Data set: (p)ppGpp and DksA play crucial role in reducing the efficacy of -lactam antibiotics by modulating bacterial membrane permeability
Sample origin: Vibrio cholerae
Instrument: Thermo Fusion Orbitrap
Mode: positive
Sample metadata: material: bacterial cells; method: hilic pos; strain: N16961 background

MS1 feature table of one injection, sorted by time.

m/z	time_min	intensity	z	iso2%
460.6264	19.99	7.8e3	-	-
289.2374	19.99	7.1e3	-	-
284.8053	19.99	6.2e3	-	-
236.8314	19.99	5.8e3	-	-
202.1802	20.02	3.4e4	-	-
153.1387	20.02	2.5e4	-	-
167.1543	20.02	2.2e4	-	-
274.2740	20.02	2.0e4	-	-
199.1917	20.02	7.3e3	-	-
334.7903	20.02	7.1e3	-	-
366.7306	20.02	7.0e3	-	-
380.7069	20.02	7.0e3	-	-
283.2247	20.02	6.3e3	-	-
556.3694	20.02	6.1e3	-	-
274.8266	20.02	5.8e3	-	-
398.6731	20.05	1.4e4	-	-
378.6811	20.05	1.0e4	-	-
174.1601	20.05	1.0e4	-	-
723.5131	20.05	9.0e3	-	-
537.3949	20.05	8.2e3	-	-
520.6294	20.05	5.8e3	-	-
684.2031	20.08	2.6e4	1	42
96.9279	20.08	1.6e4	-	-
600.5200	20.08	8.7e3	-	-
308.7720	20.08	8.0e3	-	-
292.7927	20.08	6.6e3	-	-
584.6092	20.08	6.4e3	-	-
316.7274	20.11	2.2e4	-	-
204.2264	20.11	8.9e3	-	-
482.6556	20.11	6.9e3	-	-
476.6004	20.11	5.6e3	-	-
244.7920	20.14	2.5e4	-	-
382.6988	20.14	1.5e4	-	-
558.5854	20.14	6.7e3	-	-
536.6035	20.14	6.2e3	-	-
203.1835	20.14	6.0e3	-	-
327.7725	20.14	5.7e3	-	-
242.7948	20.17	3.5e4	-	-
163.1230	20.17	1.7e4	-	-
628.5513	20.17	1.1e4	-	-
388.7201	20.17	6.3e3	-	-
200.1839	20.17	5.7e3	-	-
362.7145	20.17	5.6e3	-	-
221.1107	20.23	2.8e4	-	-
302.7507	20.23	1.9e4	-	-
168.8622	20.23	1.8e4	-	-
320.7222	20.23	1.2e4	-	-
402.6680	20.23	1.2e4	-	-
269.8137	20.23	8.4e3	-	-
410.7203	20.23	8.0e3	-	-
366.7251	20.23	7.6e3	-	-
84.0809	20.23	6.9e3	-	-
412.3212	20.23	5.9e3	-	-
658.5417	20.23	5.6e3	-	-
758.2218	20.26	2.6e4	1	-
656.5826	20.26	1.0e4	1	-
246.7897	20.26	8.6e3	-	-
286.7765	20.26	8.4e3	-	-
372.7462	20.26	7.4e3	-	-
328.7356	20.26	7.0e3	-	-
101.0962	20.26	6.4e3	-	-
534.5589	20.26	5.9e3	-	-
400.6705	20.29	1.9e4	-	-
304.2999	20.29	1.0e4	-	-
677.5116	20.29	6.1e3	-	-
219.1744	20.32	8.7e3	-	-
458.6288	20.34	1.1e4	-	-
832.2405	20.34	1.0e4	1	-
761.2200	20.34	8.0e3	-	-
436.6472	20.34	7.1e3	-	-
244.2636	20.34	7.0e3	-	-
570.5355	20.34	6.7e3	-	-
384.6963	20.37	2.1e4	-	-
144.1384	20.37	1.8e4	-	-
474.6030	20.37	8.0e3	-	-
360.7092	20.37	7.9e3	-	-
368.7224	20.37	7.8e3	-	-
292.7980	20.37	7.2e3	-	-
408.7229	20.37	7.1e3	-	-
138.9195	20.37	5.9e3	-	-
258.2792	20.40	2.4e4	-	-
376.6837	20.40	1.5e4	-	-
394.6548	20.40	6.6e3	-	-
361.9814	20.40	6.3e3	-	-
494.6058	20.40	5.5e3	-	-
318.7247	20.43	2.9e4	-	-
215.2231	20.43	2.0e4	-	-
221.1384	20.43	6.4e3	-	-
345.7439	20.46	7.1e3	-	-
380.7070	20.46	6.3e3	-	-
352.7619	20.46	6.0e3	-	-
228.8179	20.49	1.7e4	-	-
834.2389	20.49	7.1e3	-	-
249.1961	20.52	6.5e3	-	-
512.4160	20.52	5.9e3	-	-
268.2384	20.55	1.5e4	-	-
374.6860	20.55	1.1e4	-	-
304.7481	20.55	1.0e4	-	-
684.6138	20.55	6.4e3	-	-
334.1122	20.58	2.4e4	-	-
426.6943	20.58	9.2e3	-	-
203.0811	20.58	7.5e3	-	-
227.2118	20.61	8.6e3	-	-
532.5617	20.61	8.4e3	-	-
327.7724	20.61	5.5e3	-	-
254.2227	20.64	2.8e4	1	-
247.1806	20.67	1.6e4	-	-
392.6580	20.67	1.1e4	-	-
390.6600	20.67	9.6e3	-	-
86.0602	20.67	5.5e3	-	-
139.0754	20.70	5.7e3	-	-
240.2070	20.73	2.6e4	-	-
209.2013	20.73	6.4e3	-	-
213.1961	20.76	1.5e4	-	-
237.1962	20.76	7.2e3	-	-
606.4653	20.76	6.4e3	-	-
330.9488	20.79	7.0e3	-	-
510.5799	20.82	7.6e3	-	-
157.1700	20.82	7.1e3	-	-
200.1839	20.82	7.1e3	-	-
512.5771	20.82	6.0e3	-	-
125.0710	20.82	5.9e3	-	-
226.1914	20.85	5.3e4	1	-
343.7464	20.85	7.8e3	-	-
659.4400	20.88	6.8e3	-	-
114.0663	20.91	7.0e3	-	-
212.1182	20.94	1.2e4	-	-
131.1625	20.94	9.5e3	-	-
194.1540	20.94	5.5e3	-	-
185.1649	20.97	2.1e4	-	-
182.1903	20.97	1.9e4	-	-
107.0856	20.97	6.0e3	-	-
372.3191	20.97	5.6e3	-	-
212.1758	21.03	2.4e4	-	-
206.1540	21.05	1.0e4	-	-
629.4897	21.05	8.3e3	-	-
136.0758	21.08	6.6e3	-	-
155.1543	21.14	1.0e4	-	-
367.7048	21.14	7.4e3	-	-
192.1747	21.14	7.3e3	-	-
454.1711	21.14	6.8e3	-	-
127.0867	21.14	5.5e3	-	-
631.4868	21.17	5.7e3	-	-
153.1387	21.20	6.1e3	-	-
584.4734	21.20	6.0e3	-	-
735.3695	21.20	5.9e3	-	-
663.4348	21.23	8.5e3	-	-
556.2753	21.23	6.0e3	-	-
232.1445	21.23	5.9e3	-	-
246.1602	21.26	9.1e3	-	-
191.1179	21.26	7.5e3	-	-
407.6917	21.26	7.4e3	-	-
706.3538	21.26	5.7e3	-	-
198.1601	21.35	7.6e3	-	-
611.1848	21.35	6.7e3	-	-
425.6632	21.35	6.6e3	-	-
766.3095	21.38	5.6e3	-	-
155.1179	21.41	7.3e3	-	-
721.3932	21.41	6.9e3	-	-
267.1720	21.41	6.5e3	-	-
932.2717	21.41	5.7e3	-	-
403.1108	21.41	5.7e3	-	-
192.1383	21.47	1.9e4	-	-
464.6614	21.47	7.1e3	-	-
674.4060	21.47	7.1e3	-	-
101.0962	21.47	6.8e3	-	-
136.1050	21.47	6.3e3	-	-
390.7289	21.47	6.2e3	-	-
137.0459	21.47	5.8e3	-	-
974.1302	21.50	7.7e3	-	-
357.2402	21.50	6.4e3	-	-
152.8883	21.50	6.3e3	-	-
178.1227	21.53	4.3e4	1	-
717.3986	21.53	6.6e3	-	-
680.3978	21.53	6.5e3	-	-
185.1478	21.53	6.5e3	-	-
947.2847	21.53	5.5e3	-	-
101.1074	21.56	9.6e3	-	-
190.8232	21.59	8.5e3	-	-
438.3791	21.59	7.4e3	-	-
480.2805	21.68	8.3e3	-	-
194.8549	21.68	7.6e3	-	-
367.7048	21.71	6.3e3	-	-
453.1676	21.73	3.6e4	-	-
415.2117	21.73	3.5e4	-	-
532.5325	21.76	6.6e3	-	-
139.0754	21.76	5.7e3	-	-
329.1726	21.79	6.0e3	-	-
184.1445	21.82	5.1e4	-	-
329.7646	21.82	7.5e3	-	-
89.0598	21.82	6.7e3	-	-
178.1339	21.85	2.1e4	-	-
777.8524	21.88	7.2e3	-	-
414.2153	21.94	1.2e4	-	-
454.1710	21.94	1.2e4	-	-
434.3127	21.94	1.1e4	-	-
920.3640	21.94	5.7e3	-	-
433.2416	21.97	1.7e4	-	-
953.2009	21.97	5.5e3	-	-
614.4503	22.00	6.2e3	-	-
